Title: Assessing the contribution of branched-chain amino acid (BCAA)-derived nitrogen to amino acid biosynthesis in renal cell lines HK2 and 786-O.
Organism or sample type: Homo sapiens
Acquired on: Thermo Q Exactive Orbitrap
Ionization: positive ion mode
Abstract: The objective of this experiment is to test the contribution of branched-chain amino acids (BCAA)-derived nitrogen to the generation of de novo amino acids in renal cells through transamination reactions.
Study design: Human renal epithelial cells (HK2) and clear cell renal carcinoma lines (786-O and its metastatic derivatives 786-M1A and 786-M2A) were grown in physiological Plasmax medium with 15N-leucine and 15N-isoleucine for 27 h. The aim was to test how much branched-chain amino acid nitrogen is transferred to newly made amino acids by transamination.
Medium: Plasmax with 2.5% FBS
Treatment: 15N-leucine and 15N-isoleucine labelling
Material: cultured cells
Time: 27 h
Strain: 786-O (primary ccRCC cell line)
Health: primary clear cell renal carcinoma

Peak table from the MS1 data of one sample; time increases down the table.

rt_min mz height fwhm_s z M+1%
17.65 735.803 1.9e5 7 - -
17.67 732.801 9.2e5 9 - -
17.67 330.875 8.5e5 13 - -
17.67 626.837 8.5e5 9 - -
17.67 458.873 3.9e5 12 - -
17.67 464.818 2.1e5 8 - -
17.67 650.819 1.4e5 8 - -
17.67 318.909 1.0e5 8 - -
17.69 374.866 5.4e5 11 - -
17.69 374.891 4.9e5 13 - -
17.69 664.792 4.7e5 12 - -
17.69 144.932 3.5e5 18 - -
17.69 144.945 3.3e5 16 - -
17.69 562.775 2.7e5 8 - -
17.69 672.801 2.2e5 6 - -
17.69 144.907 2.1e5 8 - -
17.69 588.818 1.7e5 8 - -
17.69 138.919 1.0e5 14 - -
17.71 478.792 7.6e5 12 - -
17.71 518.811 5.8e5 10 - -
17.71 456.811 5.2e5 10 - -
17.71 584.756 5.0e5 9 - -
17.71 602.792 4.2e5 10 - -
17.71 518.785 3.9e5 10 - -
17.71 624.774 3.1e5 9 - -
17.71 748.774 2.6e5 13 - -
17.71 668.737 2.3e5 8 - -
17.71 442.835 2.1e5 9 - -
17.71 270.899 2.0e5 14 - -
17.71 414.819 1.7e5 12 - -
17.71 708.756 1.7e5 6 - -
17.71 690.719 1.4e5 8 - -
17.71 624.748 1.4e5 8 - -
17.71 370.868 1.2e5 9 - -
17.71 582.810 1.2e5 8 - -
17.71 230.907 1.1e5 10 - -
17.71 229.140 1.1e5 57 - -
17.71 484.894 8.8e4 18 - -
17.74 434.829 8.5e5 12 - -
17.74 496.829 7.5e5 9 - -
17.74 580.811 7.4e5 10 - -
17.74 244.883 4.5e5 13 - -
17.74 686.774 4.1e5 10 - -
17.74 540.793 3.3e5 10 - -
17.74 324.859 3.3e5 17 - -
17.74 352.844 3.0e5 12 - -
17.74 428.795 2.9e5 10 - -
17.74 346.849 2.5e5 9 - -
17.74 512.803 2.2e5 10 - -
17.74 494.766 2.2e5 10 - -
17.74 450.802 2.2e5 10 - -
17.74 726.793 2.0e5 12 - -
17.74 474.847 2.0e5 10 - -
17.74 600.730 2.0e5 8 - -
17.74 452.813 1.8e5 9 - -
17.74 226.910 1.8e5 13 - -
17.74 560.828 1.5e5 9 - -
17.74 498.827 1.2e5 10 - -
17.74 534.758 1.1e5 9 - -
17.74 436.826 1.1e5 8 - -
17.74 406.804 1.1e5 10 - -
17.74 206.943 1.0e5 21 - -
17.74 430.792 1.0e5 7 - -
17.76 328.865 1.1e6 12 - -
17.76 558.829 8.2e5 10 - -
17.76 412.847 8.0e5 12 - -
17.76 202.891 5.7e5 12 - -
17.76 284.866 4.3e5 18 - -
17.76 366.821 3.8e5 10 - -
17.76 390.829 3.1e5 13 - -
17.76 80.953 3.1e5 17 - -
17.76 642.810 3.0e5 12 - -
17.76 240.885 3.0e5 13 - -
17.76 374.826 2.7e5 9 - -
17.76 574.803 2.6e5 8 - -
17.76 284.837 2.2e5 10 - -
17.76 680.765 1.9e5 9 - -
17.76 596.784 1.9e5 9 - -
17.76 122.945 1.8e5 16 - -
17.76 430.822 1.3e5 14 - -
17.76 496.793 1.1e5 13 - -
17.76 702.748 1.0e5 5 - -
17.76 472.785 1.0e5 12 - -
17.78 218.895 7.4e5 18 - -
17.78 322.831 6.0e5 12 - -
17.78 98.984 5.7e5 26 - -
17.78 284.875 5.4e5 13 - -
17.78 144.909 2.9e5 13 - -
17.78 144.946 2.2e5 10 - -
17.78 344.839 2.1e5 14 - -
17.78 330.863 1.6e5 13 - -
17.78 144.879 1.4e5 17 - -
17.78 144.976 1.3e5 13 - -
17.78 242.877 1.3e5 18 - -
17.78 618.767 1.3e5 9 - -
17.78 199.093 1.3e5 31 - -
17.78 257.135 1.2e5 45 - -
17.78 390.800 1.0e5 6 - -
17.78 306.882 1.0e5 12 - -
17.78 390.865 9.9e4 12 - -
17.78 324.829 9.8e4 9 - -
17.78 144.940 7.9e4 12 - -
17.80 228.006 4.4e5 48 - -
17.80 216.867 3.5e5 12 - -
17.80 388.802 3.2e5 14 - -
17.80 96.927 3.0e5 17 - -
17.80 144.922 3.0e5 9 - -
17.80 178.873 2.4e5 13 - -
17.80 428.821 2.1e5 9 - -
17.80 258.887 1.3e5 14 - -
17.80 218.865 9.9e4 10 - -
17.82 178.902 4.0e5 17 - -
17.82 160.894 9.2e4 8 - -
17.82 196.877 7.6e4 6 - -
17.84 180.903 2.2e5 18 - -
17.84 234.869 1.6e5 17 - -
17.84 202.885 1.2e5 17 - -
17.84 260.856 1.1e5 13 - -
17.84 298.812 1.0e5 9 - -
17.84 340.832 9.9e4 8 - -
17.87 300.840 1.3e5 14 - -
17.87 152.923 1.0e5 16 - -
17.87 112.931 8.5e4 12 - -
17.89 136.075 7.1e5 14 - -
17.89 177.976 9.7e4 46 - -
17.91 368.957 2.0e5 23 - -
17.91 219.929 1.4e5 22 - -
17.91 421.172 8.5e4 37 - -
17.91 196.937 7.6e4 19 - -
17.93 364.962 5.6e5 25 1 10
17.93 277.094 4.7e5 33 - -
17.93 288.006 1.4e5 18 - -
17.93 245.978 1.3e5 19 - -
17.93 120.972 9.6e4 32 - -
17.93 482.403 9.2e4 68 - -
17.93 243.119 8.3e4 58 - -
17.95 129.138 1.0e6 386 - -
17.95 243.980 7.5e5 23 - -
17.95 139.049 8.3e4 14 - -
17.95 255.062 7.7e4 13 - -
17.97 198.922 2.8e5 26 - -
17.97 153.957 8.8e4 19 - -
17.97 212.127 8.2e4 19 - -
18.00 252.048 3.6e5 66 - -
18.00 332.161 1.7e5 69 - -
18.00 326.208 1.1e5 63 - -
18.00 351.130 7.6e4 28 - -
18.02 232.040 5.8e5 69 1 10
18.02 182.948 1.0e5 49 - -
18.02 199.179 8.4e4 27 - -
18.02 134.117 7.9e4 41 - -
18.02 327.027 7.8e4 11 - -
18.04 272.032 2.0e5 48 - -
18.04 304.262 9.7e4 239 - -
18.10 96.957 3.4e5 85 - -
18.10 122.006 1.0e5 63 - -
18.10 90.104 8.1e4 60 - -
18.10 526.429 7.6e4 18 - -
18.17 212.103 8.2e4 21 - -
18.21 137.983 5.4e5 71 - -
18.27 179.010 1.0e5 41 - -
18.27 618.818 8.6e4 11 - -
18.27 710.502 8.4e4 12 - -
18.31 388.225 1.0e5 123 1 42
18.34 155.046 9.3e4 168 - -
18.42 147.983 1.4e5 101 - -
18.46 710.786 8.2e4 21 - -
18.49 88.075 8.4e5 47 1 6
18.51 98.984 9.1e5 68 - -
18.51 546.791 9.3e4 36 - -
18.51 446.844 8.4e4 45 - -
18.53 203.222 2.1e5 210 - -
18.53 136.105 7.7e4 9 - -
18.57 354.283 7.8e4 109 - -
18.66 710.217 9.6e4 20 - -
18.66 710.645 7.8e4 11 - -
18.72 158.165 2.4e5 96 - -
18.72 329.024 7.7e4 10 - -
18.74 220.169 9.0e4 59 - -
18.76 184.072 1.4e5 114 - -
18.79 388.253 8.7e4 171 - -
18.85 201.159 8.1e4 110 - -
18.89 212.126 9.6e4 68 - -
18.91 157.028 2.5e5 203 - -
18.91 414.848 1.3e5 97 - -
18.98 710.075 8.5e4 24 - -
19.00 132.076 1.6e5 8 - -
19.00 137.070 1.6e5 9 - -
19.02 619.069 1.0e5 22 - -
19.05 165.067 9.1e4 100 - -
19.07 374.856 1.6e5 87 - -
19.07 280.163 9.9e4 89 - -
19.07 212.080 7.7e4 28 - -
19.09 125.038 1.3e5 175 - -
19.09 143.010 9.2e4 98 - -
19.11 143.039 6.5e5 59 - -
19.13 316.283 1.2e5 137 - -
19.16 710.360 9.5e4 25 - -
19.16 304.232 8.2e4 80 - -
19.18 166.097 8.4e4 108 - -
19.18 127.075 8.2e4 50 - -
19.20 98.984 8.7e5 29 - -
19.20 164.066 6.7e5 220 - -
19.20 140.021 1.5e5 197 - -
19.20 327.027 9.2e4 96 - -
19.20 329.024 8.3e4 18 - -
19.24 710.786 1.1e5 35 - -
19.31 618.694 1.0e5 5 - -
19.33 212.080 8.2e4 16 - -
19.35 709.932 1.7e5 8 - -
19.35 710.075 9.5e4 13 - -
19.35 710.502 9.1e4 18 - -
19.38 304.211 7.8e4 144 - -
19.44 130.142 9.0e4 71 - -
19.44 158.173 8.6e4 55 - -
19.48 125.071 1.1e5 176 - -
19.50 212.062 9.0e4 46 - -
19.53 136.021 6.7e5 349 - -
19.53 116.001 1.8e5 169 - -
19.53 271.143 1.1e5 25 - -
19.55 136.075 8.8e5 131 - -
19.57 212.080 8.0e4 8 - -
19.59 98.984 9.2e5 25 - -
19.64 101.107 8.2e4 112 - -
19.70 329.024 8.3e4 18 - -
19.70 164.091 8.1e4 137 - -
19.77 236.896 1.3e5 122 - -
19.77 710.074 1.1e5 18 - -
19.77 709.788 9.5e4 44 - -
19.77 710.787 8.6e4 12 - -
19.77 150.112 7.8e4 58 - -
19.79 173.081 1.0e5 80 - -
19.81 227.127 8.9e4 176 - -
19.83 618.819 8.9e4 26 - -
19.87 167.012 8.8e4 105 - -
19.87 201.175 8.7e4 101 - -
19.92 710.358 8.2e4 9 - -
19.96 212.063 9.4e4 21 - -
19.98 212.084 2.3e5 148 - -
19.98 304.229 1.1e5 269 - -
19.98 308.090 8.5e4 139 - -
19.98 189.123 8.2e4 13 - -
20.00 288.224 1.0e6 269 - -
20.00 212.126 1.1e5 12 - -
20.00 709.931 1.1e5 38 - -
20.02 100.039 1.2e5 214 - -
20.02 707.077 9.3e4 20 - -
20.02 333.188 8.1e4 29 - -
20.02 113.059 7.9e4 69 - -
20.05 88.075 8.9e5 74 1 5
20.07 711.071 9.5e4 10 - -
20.07 144.101 7.8e4 162 - -
20.09 98.984 9.5e5 36 - -
20.09 141.050 2.3e5 186 - -
20.09 199.179 1.1e5 140 - -
20.13 182.023 7.4e5 203 - -
20.13 618.692 1.3e5 10 - -
20.13 256.058 1.1e5 136 - -
20.15 215.163 1.9e5 210 - -
20.15 127.074 8.0e4 35 - -
20.18 123.040 7.5e5 201 - -
20.18 306.253 2.8e5 266 - -
20.20 136.075 8.6e5 12 - -
20.20 152.128 1.6e5 269 - -
20.20 166.064 1.2e5 188 - -
20.22 124.096 1.0e5 85 - -
20.22 329.024 8.5e4 9 - -
20.24 223.050 1.4e5 206 - -
20.24 463.145 1.3e5 245 - -
20.26 88.075 8.4e5 13 - -
20.26 102.127 4.5e5 159 - -
20.26 160.180 2.5e5 208 - -
20.26 327.026 9.2e4 38 - -
20.29 136.112 6.1e5 163 - -
20.29 302.868 8.3e4 131 - -
20.31 143.039 8.9e5 77 - -
20.31 212.086 1.7e5 7 - -
20.31 166.049 7.8e4 98 - -
20.35 236.112 3.6e5 228 - -
20.39 102.055 7.7e4 63 - -
20.43 129.138 7.6e5 14 - -
20.43 212.127 1.1e5 23 - -
20.46 127.111 1.4e5 229 - -
20.46 376.059 1.2e5 62 - -
20.50 374.061 2.8e5 126 - -
20.50 304.265 1.1e5 223 - -
20.52 98.984 8.7e5 6 - -
20.52 304.232 9.5e4 150 - -
20.52 244.153 9.4e4 145 - -
20.54 212.105 2.2e5 136 - -
20.56 143.039 9.7e5 27 - -
20.56 212.080 9.4e4 53 - -
20.56 173.116 8.0e4 14 - -
20.59 88.075 7.2e5 10 - -
20.59 332.278 3.6e5 129 1 24
20.61 289.226 1.1e5 268 - -
20.61 144.065 8.1e4 100 - -
20.63 129.138 7.3e5 5 - -
20.63 372.064 2.7e5 148 - -
20.63 199.178 9.2e4 12 - -
20.65 212.061 1.1e5 15 - -
20.67 141.091 1.8e5 272 - -
20.67 124.041 1.1e5 120 - -
20.69 216.066 7.9e5 129 - -
20.69 82.013 9.1e4 72 - -
20.69 127.075 7.7e4 21 - -
20.72 98.984 7.6e5 8 - -
20.72 119.039 3.2e5 115 - -
20.72 145.018 8.1e4 127 - -
20.74 215.093 1.4e5 167 - -
20.74 445.163 1.0e5 37 - -
20.76 235.080 4.6e5 103 - -
20.76 197.016 1.1e5 98 - -
20.76 199.179 9.9e4 10 - -
20.80 140.997 2.9e5 182 - -
20.80 181.028 1.4e5 62 - -
20.80 159.007 1.1e5 114 - -
20.80 102.013 7.9e4 104 - -
20.82 462.145 2.8e5 235 - -
20.84 284.196 2.1e5 134 - -
20.84 275.103 1.1e5 106 - -
20.84 212.985 1.1e5 117 - -
20.87 193.094 1.8e5 68 - -
20.89 236.072 2.9e5 98 - -
20.91 166.046 1.5e5 187 - -
20.91 217.068 1.0e5 94 - -
20.91 171.959 9.3e4 127 - -
20.93 212.127 1.2e5 48 - -
20.93 79.021 8.1e4 233 - -
20.93 304.211 7.7e4 46 - -
20.95 214.098 2.5e5 203 - -
20.95 212.080 8.0e4 13 - -
20.97 212.086 2.3e5 53 - -
20.97 120.023 1.5e5 122 - -
20.97 124.041 1.2e5 13 - -
20.99 159.065 1.9e5 246 - -
20.99 104.107 7.7e4 87 - -
21.02 143.106 1.6e5 200 - -
21.04 163.029 8.5e4 83 - -
21.04 329.024 8.4e4 21 - -
21.04 169.085 8.4e4 81 - -
21.06 213.093 1.8e5 201 - -
21.08 212.103 2.0e5 39 1 23
21.08 202.068 1.4e5 131 - -
21.08 129.091 8.2e4 98 - -
21.10 139.050 1.7e5 101 - -
21.10 212.064 1.1e5 62 - -
21.10 156.076 1.0e5 39 - -
21.10 166.974 8.2e4 97 - -
21.12 169.122 8.3e4 119 - -
21.15 556.440 9.5e4 23 - -
21.15 114.055 9.4e4 96 - -
21.15 614.481 9.4e4 28 - -
21.17 156.101 1.3e5 120 - -
21.19 212.105 2.3e5 70 - -
21.19 122.081 1.8e5 90 - -
21.19 570.455 1.8e5 13 1 41
21.19 512.414 1.3e5 19 - -
21.19 154.086 1.2e5 109 - -
21.19 217.179 8.7e4 45 - -
21.19 252.179 8.6e4 75 - -
21.21 232.190 5.2e5 37 1 15
21.21 468.388 2.1e5 17 - -
21.21 201.159 1.1e5 70 - -
21.21 584.471 8.0e4 9 - -
21.23 526.430 2.4e5 18 1 35
21.23 406.221 1.2e5 23 - -
21.23 132.964 8.4e4 12 - -
21.23 137.070 7.9e4 77 - -
21.25 88.075 9.7e5 132 - -
21.25 482.403 3.8e5 13 1 34
21.25 424.361 2.7e5 17 1 29
21.25 540.445 1.4e5 15 - -
21.25 271.201 1.0e5 27 - -
21.27 282.203 2.3e5 17 - -
21.27 161.095 1.3e5 27 - -
21.27 343.294 1.1e5 27 - -
21.27 256.174 1.0e5 15 - -
21.27 246.133 8.2e4 74 - -
21.27 273.156 7.7e4 15 - -
21.30 260.221 6.0e5 18 1 17
21.30 438.377 5.0e5 13 1 25
21.30 251.174 3.9e5 50 - -
21.30 220.132 2.3e5 21 - -
21.30 496.419 2.1e5 15 - -
21.30 254.173 1.9e5 37 - -
21.30 130.966 1.6e5 64 - -
21.30 313.189 1.5e5 22 - -
21.30 294.205 1.0e5 22 - -
21.30 293.221 9.9e4 22 - -
21.30 137.045 8.9e4 44 - -
21.30 132.065 8.3e4 35 - -
21.32 316.187 9.1e5 22 1 19
21.32 380.335 2.7e5 18 - -
21.32 146.081 1.2e5 40 - -
21.32 234.184 1.2e5 15 - -
21.32 453.396 8.1e4 6 - -
21.34 332.161 2.2e5 22 - -
21.34 121.966 1.9e5 81 - -
21.34 348.027 1.7e5 256 - -
